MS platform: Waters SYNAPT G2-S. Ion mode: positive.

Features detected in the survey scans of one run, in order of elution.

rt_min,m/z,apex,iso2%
9.39,179.908,2.1e2,-
9.39,257.879,1.6e2,-
9.39,231.898,1.5e2,-
9.39,189.946,1.3e2,-
9.39,158.975,1.2e2,-
9.39,186.895,1.2e2,-
9.39,159.101,1.1e2,-
9.41,180.946,2.5e2,-
9.41,234.951,1.8e2,-
9.41,140.963,1.7e2,-
9.41,414.266,1.6e2,-
9.41,190.963,1.4e2,-
9.41,185.893,1.4e2,-
9.41,270.886,1.3e2,-
9.41,190.995,1.3e2,-
9.41,286.892,8.8e1,-
9.43,205.158,2.0e2,-
9.43,229.195,1.6e2,-
9.43,237.163,1.5e2,-
9.43,284.294,1.4e2,-
9.43,298.081,1.4e2,-
9.43,143.086,1.2e2,-
9.43,279.209,1.1e2,-
9.43,215.179,9.6e1,-
9.45,278.888,2.4e2,-
9.45,203.084,2.2e2,-
9.45,117.070,2.0e2,-
9.45,257.225,1.4e2,-
9.45,137.003,1.3e2,-
9.45,429.085,1.2e2,-
9.47,184.993,1.6e2,-
9.47,138.965,1.5e2,-
9.47,175.951,1.4e2,-
9.47,194.906,1.0e2,-
9.47,298.879,9.4e1,-
9.48,429.240,3.3e2,-
9.48,241.883,2.6e2,-
9.48,236.877,2.5e2,-
9.48,318.791,2.1e2,-
9.48,290.890,1.3e2,-
